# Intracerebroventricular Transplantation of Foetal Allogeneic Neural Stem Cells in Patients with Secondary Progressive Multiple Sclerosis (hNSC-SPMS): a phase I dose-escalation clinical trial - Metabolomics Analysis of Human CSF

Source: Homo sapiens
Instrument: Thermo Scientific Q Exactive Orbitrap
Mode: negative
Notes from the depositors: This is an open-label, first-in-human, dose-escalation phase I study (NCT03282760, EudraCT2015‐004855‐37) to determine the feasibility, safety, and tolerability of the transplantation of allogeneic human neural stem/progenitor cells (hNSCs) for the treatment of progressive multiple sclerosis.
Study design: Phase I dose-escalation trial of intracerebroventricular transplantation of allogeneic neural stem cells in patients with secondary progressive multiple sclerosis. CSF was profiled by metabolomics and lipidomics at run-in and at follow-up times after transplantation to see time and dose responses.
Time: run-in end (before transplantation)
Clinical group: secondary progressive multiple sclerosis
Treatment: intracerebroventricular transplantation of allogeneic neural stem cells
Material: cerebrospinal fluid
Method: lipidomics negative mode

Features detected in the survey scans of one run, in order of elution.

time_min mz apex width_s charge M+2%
0.35 619.0208 2.7e5 8 1 -
0.35 485.0039 2.6e5 7 - -
0.35 590.9425 2.6e5 5 - -
0.35 797.0427 2.6e5 5 - -
0.35 878.9631 2.4e5 5 - -
0.35 388.9403 2.4e5 7 - -
0.35 403.0005 2.2e5 8 - -
0.35 567.0068 2.1e5 7 - -
0.35 594.9762 2.0e5 10 - -
0.35 672.9456 2.0e5 5 - -
0.35 508.9391 1.9e5 7 - -
0.35 701.0240 1.9e5 5 - -
0.35 648.9010 1.8e5 5 - -
0.35 413.0039 1.7e5 8 - -
0.35 618.9372 1.7e5 6 - -
0.35 700.9412 1.7e5 5 - -
0.35 903.0077 1.6e5 4 - -
0.35 649.0101 1.5e5 6 - -
0.35 306.9374 1.4e5 8 - -
0.35 624.9658 1.4e5 6 - -
0.35 320.9973 1.4e5 5 - -
0.35 536.9341 1.3e5 7 - -
0.35 879.0464 1.3e5 4 - -
0.35 798.9574 1.3e5 5 - -
0.38 410.9879 1.3e6 8 1 -
0.38 492.9911 8.5e5 6 1 -
0.38 328.9847 8.1e5 7 - -
0.38 739.0013 5.4e5 6 1 -
0.38 614.9869 2.9e5 6 - -
0.38 532.9836 2.6e5 6 - -
0.38 450.9805 2.4e5 7 - -
0.38 331.0005 2.2e5 9 - -
0.38 225.0075 2.0e5 10 - -
0.38 696.9899 1.9e5 6 - -
0.38 222.9366 1.8e5 7 - -
0.38 368.9772 1.8e5 7 - -
0.38 495.0076 1.7e5 7 - -
0.38 590.9682 1.5e5 5 - -
0.38 672.9717 1.4e5 5 - -
0.38 372.9277 1.2e5 5 - -
0.38 778.9933 1.2e5 5 - -
0.40 478.9754 2.2e5 7 - -
0.40 642.9820 2.2e5 5 1 -
0.40 560.9784 2.1e5 7 1 -
0.40 724.9853 1.6e5 5 - -
0.40 286.9741 1.4e5 6 - -
0.40 246.9813 6.0e5 7 - -
0.40 396.9720 3.0e5 8 - -
0.40 314.9692 1.8e5 7 - -
0.41 261.0987 4.2e5 15 1 6
0.43 283.0289 1.2e5 21 - -
0.52 165.0401 2.8e6 10 1 7
0.52 149.0086 1.7e6 15 1 7
0.52 166.0397 3.1e5 10 - -
0.52 150.0082 1.8e5 12 - -
0.53 178.0979 1.4e5 63 - -
0.54 241.0390 1.7e5 8 - -
0.68 159.8930 1.4e5 53 - -
0.69 160.8919 1.5e5 54 - -
0.75 156.8940 1.2e5 43 - -
0.79 162.8926 2.1e5 54 - -
1.12 223.3766 3.6e5 2 - -
1.12 222.6779 1.8e5 3 - -
1.12 222.6824 1.5e5 2 - -
1.23 141.0158 2.2e5 15 - -
1.34 222.6777 1.9e5 3 - -
1.35 223.3764 3.2e5 3 1 -
1.35 203.0226 2.1e5 112 - -
1.35 222.6832 1.8e5 2 - -
1.37 317.0370 8.6e5 6 - -
1.37 318.0363 1.6e5 6 - -
1.41 297.0472 1.5e6 16 - -
1.41 299.0439 2.1e5 16 - -
1.43 298.0462 3.1e5 9 1 10
1.44 473.2182 1.7e6 5 1 6
1.44 223.3763 4.9e5 3 1 10
1.44 285.0652 3.9e5 6 1 12
1.44 301.0776 2.4e5 7 - -
1.44 222.6780 2.3e5 4 - -
1.44 222.6826 2.1e5 3 - -
1.44 239.4457 1.9e5 3 - -
1.44 459.2029 1.4e5 5 1 -
1.44 300.0808 2.9e5 7 1 -
1.45 225.0250 1.3e7 6 1 3
1.46 223.0280 1.2e8 6 - -
1.46 239.0594 4.6e7 6 - -
1.46 224.0283 2.2e7 7 1 4
1.46 240.0592 5.8e6 7 1 7
1.46 241.0564 4.8e6 6 1 3
1.46 438.8325 1.6e5 6 - -
1.46 321.0503 1.4e5 5 1 23
1.50 187.0092 1.7e5 110 - -
1.53 141.0159 1.8e5 30 - -
1.53 202.0256 1.6e5 114 - -
1.59 225.0074 3.4e5 26 - -
1.68 313.0787 9.8e6 6 1 14
1.68 298.0470 1.6e6 6 - -
1.68 300.0439 1.3e5 6 1 -
1.68 316.0744 2.0e5 4 1 -
1.69 331.0529 2.5e5 5 - -
1.74 473.2183 2.2e6 5 1 6
1.74 459.2030 1.9e5 4 1 -
1.78 299.0809 3.8e6 6 - -
1.78 300.0806 5.4e5 6 1 5
1.78 285.0654 5.2e5 6 - -
1.78 301.0776 3.7e5 6 1 4
1.78 167.0193 2.4e5 6 - -
1.89 297.1531 1.4e5 14 1 7
1.91 371.0661 9.6e5 12 1 17
1.91 359.0478 1.3e5 8 1 16
1.98 339.2002 1.7e5 7 1 -
1.98 165.0399 2.7e7 4 1 8
1.98 149.0085 1.9e7 4 1 7
1.98 166.0396 2.7e6 4 1 4
1.98 150.0081 2.1e6 4 - -
1.98 167.0192 2.0e5 4 - -
2.00 389.0767 3.5e7 4 1 18
2.00 435.0820 2.1e6 3 1 19
2.00 449.0978 1.6e6 3 1 19
2.00 425.0535 1.4e6 4 1 46
2.00 317.0370 8.0e5 4 - -
2.00 449.0437 7.1e5 2 1 24
2.00 671.1001 3.5e5 2 1 47
2.00 452.0725 3.5e5 4 - -
2.00 393.0696 3.5e5 4 1 27
2.00 599.0605 3.4e5 2 1 41
2.00 224.0314 2.1e5 4 - -
2.00 377.0041 2.1e5 3 1 17
2.00 521.0830 2.0e5 3 1 35
2.00 471.0803 1.9e5 3 1 18
2.00 433.0665 1.9e5 4 1 -
2.00 318.0361 1.7e5 3 - -
2.00 135.0471 1.6e5 6 1 -
2.00 141.0158 1.5e5 2 - -
2.01 313.0787 1.9e7 5 1 14
2.01 297.0473 1.5e7 5 - -
2.01 298.0467 2.8e6 5 1 9
2.01 299.0440 1.9e6 6 - -
2.01 316.0742 3.5e5 6 - -
2.01 317.0718 1.2e5 6 - -
2.01 301.0408 1.2e5 5 - -
2.02 315.0584 3.6e5 7 - -
2.03 311.1690 4.4e5 7 1 5
2.04 205.1593 2.0e5 4 1 -
2.06 233.1545 1.3e5 6 1 -
2.18 403.0922 3.1e6 4 1 17
2.18 325.1845 3.5e5 13 1 6
2.18 361.2599 1.8e5 5 1 -
2.21 225.0311 1.8e6 4 - -
2.21 227.0218 4.9e5 4 - -
2.21 242.0555 3.9e5 4 1 -
2.22 240.0583 6.2e6 4 - -
2.22 373.0454 3.9e6 28 1 -
2.22 222.6782 5.1e5 3 - -
2.22 223.3761 4.5e5 4 1 -
2.22 241.0390 4.5e5 5 - -
2.22 497.0932 2.9e5 6 1 46
2.22 321.0503 2.2e5 4 1 24
2.22 283.0859 1.7e5 5 - -
2.22 238.6715 1.6e5 2 - -
2.22 242.0611 1.5e5 4 - -
2.22 141.0159 1.5e5 25 - -
2.22 206.9959 1.4e5 2 - -
2.22 223.1202 1.3e5 3 - -
2.23 222.6832 2.6e5 4 - -
2.25 359.0843 2.8e5 7 1 16
2.25 166.0864 2.1e5 70 - -
2.25 373.0996 1.6e5 7 - -
2.25 283.1664 1.3e5 61 - -
2.27 433.3172 1.6e5 12 - -
2.27 388.0974 1.6e5 6 - -
2.28 339.2002 2.5e5 5 1 -
2.29 449.0617 2.1e5 5 1 -
2.30 387.0976 4.7e5 6 - -
2.30 493.0700 1.5e5 4 1 23
2.31 165.0400 5.3e7 5 1 7
2.31 149.0085 3.9e7 5 1 7
2.31 166.0396 5.6e6 5 1 4
2.31 150.0081 4.2e6 5 1 4
2.31 209.0666 1.7e6 6 1 8
2.31 150.9878 3.4e5 6 - -
2.31 167.0193 3.0e5 5 - -
2.32 165.2618 3.0e5 2 - -
2.32 164.8168 2.0e5 2 - -
2.32 210.0660 1.5e5 7 - -
2.32 423.0740 1.3e5 3 - -
2.32 164.8205 1.3e5 4 - -
2.35 389.0768 6.4e7 5 1 18
2.35 449.0436 5.3e6 4 1 23
2.35 435.0821 4.0e6 7 1 17
2.35 449.0978 3.1e6 5 1 18
2.35 599.0606 2.1e6 3 1 35
2.35 425.0535 1.8e6 6 1 51
2.35 671.1003 1.7e6 3 1 45
2.35 317.0371 1.3e6 6 - -
2.35 377.0041 9.0e5 4 1 21
2.35 393.0701 7.2e5 5 1 -
2.35 433.0665 4.0e5 5 1 -
2.35 304.9645 4.0e5 3 - -
2.35 452.0725 3.9e5 12 1 -
2.35 509.0100 3.8e5 3 1 -
2.35 471.0801 3.7e5 4 1 19
2.35 419.0507 3.1e5 5 1 15
2.35 509.0645 3.1e5 4 - -
2.35 743.1399 2.1e5 5 1 41
2.35 319.0336 1.9e5 5 - -
2.35 431.3018 1.8e5 12 1 -
2.35 429.0464 1.6e5 4 - -
2.35 376.0421 1.4e5 17 - -
2.35 479.1086 1.4e5 6 - -
2.35 347.0116 1.3e5 4 - -
2.35 524.0810 1.2e5 4 - -
2.35 437.0252 1.2e5 4 - -
2.36 645.3175 4.6e5 3 1 24
2.36 318.0362 3.2e5 5 - -
2.36 577.0678 1.9e5 8 1 39
2.36 510.0644 1.7e5 3 - -
2.36 375.0249 1.6e5 16 1 -
2.36 226.9868 1.5e5 11 - -
2.36 457.0644 1.5e5 4 1 -
2.36 576.0702 1.2e5 7 - -
2.37 255.2329 7.9e6 5 1 1
2.39 389.8795 1.7e5 9 - -
2.40 695.3126 5.1e5 4 1 -
2.41 205.1591 3.5e5 5 1 -
2.42 313.0787 1.4e7 5 - -
2.42 315.0752 2.0e6 5 1 6
2.42 389.2911 1.8e6 4 1 4
2.42 581.1407 9.6e5 5 1 37
2.42 223.3762 8.6e5 3 1 11
2.42 222.6777 7.2e5 3 - -
2.42 571.1119 5.2e5 8 1 59
2.42 226.0279 5.2e5 6 - -
2.42 281.2489 2.9e5 6 1 -
2.42 239.4459 2.5e5 4 - -
2.42 238.6709 2.2e5 4 - -
2.42 301.0409 1.3e5 4 - -
2.42 433.0117 1.3e5 11 1 -
2.44 238.6768 1.2e5 4 - -
2.45 637.0349 2.7e5 6 1 -
2.45 662.0563 2.5e5 7 - -
2.45 636.0378 2.2e5 6 - -
2.46 299.0509 1.9e5 11 - -
2.46 224.0279 3.4e7 14 - -
2.46 463.0594 7.4e5 6 1 -
2.46 223.1218 1.5e5 5 - -
2.47 227.2013 5.5e5 15 - -
2.47 223.1183 1.5e5 3 - -
2.48 269.2485 2.0e5 7 - -
2.51 524.0621 2.4e5 7 - -
2.51 493.0697 1.8e5 3 1 -
2.51 222.9347 1.7e5 8 - -
2.51 226.0069 1.3e5 18 - -
2.52 403.0923 7.5e6 3 1 16
2.52 225.0073 9.7e5 27 - -
2.52 387.0612 2.7e5 9 1 -
2.52 567.0886 2.5e5 2 1 31
2.52 331.0529 1.6e5 5 - -
2.54 241.0564 7.7e6 23 1 5
2.54 223.3757 8.1e5 4 - -
2.54 151.0053 8.0e5 4 - -
2.54 222.6778 6.8e5 5 - -
2.54 865.2157 4.6e5 3 1 -
2.54 282.9948 2.9e5 26 - -
2.54 321.0504 2.9e5 12 1 -
2.54 335.5747 1.7e5 14 - -
2.54 206.9964 1.7e5 6 - -
2.54 535.0986 1.5e5 4 - -
2.54 447.1189 1.4e5 11 - -
2.55 223.0280 2.3e8 18 - -
2.55 239.0595 7.8e7 23 - -
2.55 225.0250 2.5e7 17 1 4
2.55 923.2405 2.0e7 5 1 74
2.55 240.0587 9.7e6 18 1 6
2.55 507.1215 9.4e6 26 - -
2.55 226.0243 2.0e6 17 - -
2.55 743.1399 1.2e6 5 1 70
2.55 499.0902 1.1e6 8 1 14
2.55 594.1235 1.1e6 5 1 22
2.55 498.0930 7.6e5 5 - -
2.55 815.1804 6.2e5 5 - -
2.55 816.1798 5.4e5 5 1 36
2.55 222.6827 5.2e5 3 - -
2.55 317.0370 5.0e5 9 1 -
2.55 833.1899 3.7e5 3 - -
2.55 683.1734 3.6e5 3 1 -
2.55 361.2601 3.3e5 6 - -
2.55 438.8317 3.0e5 15 - -
2.55 283.0858 2.8e5 23 - -
2.55 524.1121 2.7e5 9 1 -
2.55 239.4462 2.5e5 4 - -
2.55 544.1205 2.4e5 7 - -
2.55 467.1083 2.3e5 5 - -
2.55 339.0019 2.3e5 3 - -
2.55 579.1801 1.7e5 7 - -
2.55 613.1311 1.7e5 4 - -
2.57 529.1036 1.9e5 10 - -
2.57 835.1889 1.9e5 3 - -
2.57 343.0531 1.4e5 12 - -
2.58 499.0721 1.8e5 7 - -
2.58 734.0956 2.4e5 5 - -
2.58 253.2172 1.3e5 18 - -
2.60 283.2644 5.8e6 5 1 -
2.60 655.1596 1.1e6 5 1 43
2.60 151.0054 8.6e5 5 - -
2.60 375.0418 8.4e5 16 - -
2.60 645.1304 4.3e5 5 - -
2.60 301.0057 3.9e5 13 - -
2.60 646.1311 3.0e5 3 - -
2.60 745.3881 2.8e5 3 - -
2.60 672.1488 1.3e5 6 - -
2.61 647.1293 2.8e5 3 - -
2.61 135.0471 2.0e5 4 - -
2.63 447.0644 1.5e6 20 1 24
2.63 475.1310 1.7e5 2 - -
2.63 227.0039 1.2e5 18 - -
2.64 387.0976 8.5e5 6 1 -
2.64 507.0862 5.0e5 5 1 20
2.64 417.3229 4.1e5 4 1 -
2.64 241.2170 3.6e5 23 - -
2.64 166.0864 2.4e5 19 - -
2.64 493.0692 2.2e5 6 - -
2.64 135.0471 2.2e5 2 - -
2.64 358.0141 1.3e5 20 - -
2.65 141.0158 1.7e5 32 - -
2.68 602.0893 7.8e5 5 - -
2.68 623.1259 2.6e5 6 1 40
2.68 579.0671 1.8e5 10 - -
2.68 699.0763 1.5e5 5 1 -
2.68 893.1566 1.4e5 4 - -
2.68 894.1566 1.4e5 6 1 -
2.68 1002.2165 1.3e5 4 1 -
2.68 659.0266 1.3e5 24 1 -
2.69 449.0437 7.5e6 6 1 22
2.69 575.0702 9.6e5 5 1 62
2.69 453.0374 1.4e5 6 - -
2.70 437.0256 1.3e5 6 - -
2.71 377.0038 1.1e6 7 1 25
2.71 695.3126 9.1e5 6 1 15
2.71 509.0646 6.0e5 6 1 26
2.71 304.9645 4.2e5 6 - -
2.71 603.0884 3.9e5 7 1 29
2.71 347.0115 2.9e5 6 1 -
2.71 655.4225 1.5e5 5 - -
2.71 232.9243 1.4e5 6 - -
2.73 239.4456 2.4e5 9 - -
2.73 696.1668 1.4e5 7 - -
2.73 585.0992 1.2e5 13 - -
2.74 311.0995 1.8e6 6 - -
2.74 581.1405 9.7e5 9 1 33
2.74 571.1118 5.7e5 8 1 56
2.74 395.0686 2.9e5 10 - -
2.74 227.0285 2.2e5 7 - -
2.74 221.0488 1.8e5 11 - -
2.75 313.0787 2.9e7 18 - -
2.75 297.0472 2.0e7 15 - -
2.75 255.2329 1.1e7 6 1 2
2.75 314.0780 5.6e6 15 - -
2.75 298.0463 3.7e6 17 1 10
2.75 299.0439 2.8e6 15 - -
2.75 150.0080 8.4e5 8 - -
2.75 316.0752 5.4e5 14 - -
2.75 357.0140 4.6e5 20 - -
2.75 729.1785 4.0e5 4 1 54
2.75 312.0983 3.7e5 6 - -
2.75 135.0471 3.3e5 14 - -
2.75 719.1501 3.1e5 3 1 54
2.75 337.2363 2.4e5 6 - -
2.75 746.1693 1.9e5 4 - -
2.75 222.9366 1.7e5 9 - -
2.75 159.9462 1.7e5 15 - -
2.75 359.0114 1.3e5 8 - -
2.77 717.3572 3.1e5 6 - -
2.77 582.0498 2.8e5 13 - -
2.77 511.0085 1.8e5 5 - -
2.77 238.6715 1.7e5 9 - -
2.77 599.0605 1.7e6 5 1 39
2.77 223.3759 6.9e5 3 1 -
2.77 222.6784 5.4e5 9 - -
2.77 509.0095 4.2e5 6 - -
2.77 639.0327 3.0e5 3 - -
2.77 465.0568 2.9e5 4 - -
2.77 718.3587 2.4e5 5 1 -
2.79 389.2912 4.2e6 5 1 4
2.79 635.0370 1.1e6 6 1 64
2.79 662.0559 4.5e5 4 1 39
2.79 431.0333 4.2e5 27 1 -
2.79 158.9745 4.0e5 44 - -
2.79 225.0072 2.5e5 2 - -
2.79 759.0431 2.4e5 4 - -
2.79 449.0614 2.1e5 6 - -
2.80 224.0317 1.3e6 9 - -
2.80 464.0605 3.3e5 10 - -
2.80 166.0865 2.0e5 62 - -
2.80 375.2754 1.7e5 5 - -
2.81 281.2489 4.6e5 6 1 -
2.81 669.1203 1.9e5 7 - -
2.82 523.0615 4.3e5 17 - -
2.82 300.0256 3.9e5 38 - -
2.82 748.1459 1.4e5 5 - -
